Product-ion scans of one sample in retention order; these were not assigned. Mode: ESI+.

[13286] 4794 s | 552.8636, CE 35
mz,intensity
178.9654,9
265.2746,9
351.2323,9
403.4290,25
404.3781,20
405.3732,100
423.2627,11
424.4388,13
431.3971,9
477.3231,18
480.0656,14
493.3184,10
494.6629,13
506.5821,10
516.3719,14
517.4008,14
534.2180,62
535.3811,47

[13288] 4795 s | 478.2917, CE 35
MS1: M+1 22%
mz,intensity
263.2741,5
417.1362,4
460.2617,100

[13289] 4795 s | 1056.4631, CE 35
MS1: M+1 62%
mz,intensity
343.1846,3
404.2697,10
473.3099,6
491.3884,6
599.4700,14
617.3107,19
635.3053,6
746.3660,15
764.4086,26
798.4601,4
873.5773,6
891.5962,12
909.2539,15
909.8727,9
927.1033,8
994.5463,6
1020.3918,15
1038.4993,100

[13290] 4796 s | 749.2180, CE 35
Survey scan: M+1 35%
mz,intensity
361.1993,10
365.2681,5
371.1966,20
393.2457,30
555.2663,100
705.2687,42
730.3514,4
731.5560,7

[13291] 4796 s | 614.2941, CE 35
mz,intensity
339.3282,33
367.2712,22
383.3627,19
396.4235,21
441.4484,23
460.7018,41
500.3353,30
526.9673,21
534.2986,25
540.2873,22
547.0968,20
554.3231,27
555.5302,42
581.4339,49
584.2382,19
595.5303,75
596.5540,100
597.5077,19

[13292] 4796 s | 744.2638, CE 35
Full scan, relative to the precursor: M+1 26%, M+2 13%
mz,intensity
393.1144,31
501.3303,36
520.4301,33
571.5643,26
581.3027,36
596.5316,27
597.1707,32
614.3787,27
683.8560,32
685.6126,63
700.1530,57
709.6552,46
712.7940,31
715.4836,28
725.4727,100
726.0737,99
726.7803,51
727.6859,26

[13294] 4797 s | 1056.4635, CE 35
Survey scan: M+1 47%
mz,intensity
343.1076,9
404.2619,10
473.4144,6
548.4847,5
599.4208,16
617.2974,16
634.8486,5
635.5123,6
746.4376,21
764.4606,28
873.4446,5
891.6310,9
909.4110,30
927.4777,13
994.5553,5
1020.4604,27
1037.9838,21
1038.6090,100

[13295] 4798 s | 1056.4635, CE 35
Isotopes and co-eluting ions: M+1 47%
mz,intensity
343.1908,6
404.1913,8
473.3428,5
491.3509,6
599.4025,13
617.3611,18
635.2460,8
746.4950,18
764.3755,28
765.5834,5
873.5254,5
891.3981,12
909.4553,20
927.3711,8
994.7214,5
1020.4961,17
1038.5073,100
1039.6367,12

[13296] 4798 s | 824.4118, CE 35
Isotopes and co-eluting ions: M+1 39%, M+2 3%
mz,intensity
274.1923,12
530.9369,5
659.5914,6
677.4257,19
678.3453,24
686.3087,5
695.6472,9
696.3735,7
703.3805,4
732.5789,8
763.0888,5
764.7170,6
765.4677,6
788.5840,11
793.5856,41
794.6947,6
806.3937,79
807.4814,100

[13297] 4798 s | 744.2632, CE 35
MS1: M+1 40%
mz,intensity
369.8724,29
467.7351,20
486.5865,15
573.1223,14
581.7071,20
626.5634,15
667.3099,15
671.4902,17
685.5969,20
694.7643,17
699.2521,24
708.5782,86
712.6660,18
725.6241,100
726.6280,76
727.5788,34
730.3304,15
736.6048,15

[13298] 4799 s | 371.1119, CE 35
mz,intensity
145.0323,22
151.0054,40
177.0833,100
352.2784,6
353.2570,9
355.2789,6

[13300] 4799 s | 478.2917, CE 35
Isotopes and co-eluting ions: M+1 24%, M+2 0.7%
mz,intensity
263.2593,5
264.2880,4
337.2873,90
405.1337,4
413.6790,3
417.1208,6
418.2620,3
460.2514,100
461.3677,76

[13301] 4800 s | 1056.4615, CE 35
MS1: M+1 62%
mz,intensity
343.1879,7
404.4260,9
473.3124,6
599.4163,10
617.3475,17
635.2280,9
746.4630,19
764.3827,29
765.4697,5
891.4980,13
909.4886,22
910.7095,5
927.4020,13
994.6462,6
1020.5474,19
1021.4967,7
1038.5557,100
1039.6343,22

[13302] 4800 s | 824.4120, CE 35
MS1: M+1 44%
mz,intensity
274.0821,13
351.2539,3
433.2428,4
439.3019,3
539.2940,4
591.8491,5
629.7519,4
646.6403,4
677.3334,13
678.3235,12
695.4136,4
731.5070,6
732.5715,5
778.5735,4
789.6246,4
793.6196,4
806.4072,100
807.4135,59

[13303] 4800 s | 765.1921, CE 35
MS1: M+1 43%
mz,intensity
371.2967,24
376.8974,6
381.3435,8
409.2563,26
504.3810,5
571.2453,100
587.1964,17
635.3005,5
653.5545,5
676.3535,5
684.5303,5
686.6569,7
699.5068,5
721.2295,35
729.8847,6
736.4496,6
746.6103,15
747.4995,12

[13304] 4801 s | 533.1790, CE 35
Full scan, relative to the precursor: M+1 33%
mz,intensity
271.1647,10
339.0286,17
343.2468,11
361.4130,11
401.2100,14
403.2203,19
412.8007,11
445.3052,13
447.1100,12
450.2977,15
451.4173,12
459.2130,11
471.4185,22
489.5668,15
514.3463,23
515.3333,100
516.2541,16
524.0249,15

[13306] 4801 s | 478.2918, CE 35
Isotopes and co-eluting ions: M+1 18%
mz,intensity
245.2942,4
264.2425,4
337.3395,78
405.4735,4
413.6845,8
414.3339,6
417.4336,4
418.3419,3
419.4294,3
441.3143,4
460.2973,100
461.2716,87

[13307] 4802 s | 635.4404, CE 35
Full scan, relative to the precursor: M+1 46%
mz,intensity
617.5344,100

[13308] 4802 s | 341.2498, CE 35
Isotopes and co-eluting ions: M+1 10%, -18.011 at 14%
mz,intensity
135.0506,4
247.2446,6
305.2559,3
323.2561,100

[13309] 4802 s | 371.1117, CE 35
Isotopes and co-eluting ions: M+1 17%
mz,intensity
145.0334,25
150.9909,49
175.0997,3
176.9835,100
352.3417,8
353.3163,9
355.2057,6

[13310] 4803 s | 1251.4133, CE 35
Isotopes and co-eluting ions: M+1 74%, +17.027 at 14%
mz,intensity
472.3689,55
670.1410,65
814.7538,35
834.7924,22
867.5295,80
1050.7837,57
1054.9128,59
1066.0609,79
1088.9027,58
1113.2979,39
1165.7166,19
1227.6383,100
1233.4700,56

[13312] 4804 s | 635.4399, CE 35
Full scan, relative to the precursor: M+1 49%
mz,intensity
617.4883,100

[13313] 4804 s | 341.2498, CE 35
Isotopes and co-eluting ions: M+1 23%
mz,intensity
134.9919,3
323.2140,100

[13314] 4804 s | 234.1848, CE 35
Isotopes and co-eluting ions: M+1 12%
mz,intensity
104.9873,34
121.9754,100

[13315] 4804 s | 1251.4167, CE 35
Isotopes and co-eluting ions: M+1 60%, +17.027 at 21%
mz,intensity
926.6393,100
1085.6860,34
1128.6388,25
1176.6854,56
1196.9272,41
1206.8811,60
1219.5302,24
1221.7268,28
1233.5016,76

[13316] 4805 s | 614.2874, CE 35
mz,intensity
251.2115,9
309.3333,11
356.8728,11
400.2505,13
441.3381,14
460.2973,15
525.5154,10
539.4333,16
549.3682,19
553.5489,18
555.3514,14
564.9845,16
567.4081,20
577.2074,27
578.3729,20
595.5399,100
596.4899,45
600.6433,10

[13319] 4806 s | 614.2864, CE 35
mz,intensity
429.2769,17
430.8023,16
457.4643,15
482.8159,15
539.6111,23
553.3914,29
554.2944,15
555.5504,23
567.4285,14
568.5185,14
576.8966,28
577.6024,46
578.4017,16
581.5201,16
595.4559,100
596.4773,68
597.4063,21
601.7996,18

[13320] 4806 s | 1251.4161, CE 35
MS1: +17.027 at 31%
mz,intensity
582.5775,100
735.3621,29
1066.6284,25
1116.2356,54
1131.3531,25
1233.5566,30

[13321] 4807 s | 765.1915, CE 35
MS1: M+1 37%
mz,intensity
308.6651,9
371.2377,48
381.1085,10
395.2635,10
409.2037,32
410.1983,9
492.3896,9
571.2620,100
636.6463,10
682.6136,12
703.9698,13
708.6991,13
720.6230,26
721.3049,17
745.3042,18
746.5801,22
747.3921,21
750.0263,9

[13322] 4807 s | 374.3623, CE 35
mz,intensity
122.0891,5
326.3838,100

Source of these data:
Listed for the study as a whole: Petroselinum crispum, blank sample
MS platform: LTQ-FT (Thermo Fisher Scientific)
This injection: organism: Petroselinum crispum; cultivar: Paramount; treatment: cultivation shelf grown; tissue: root
Dataset: LC-MS analysis of parsley
Accession: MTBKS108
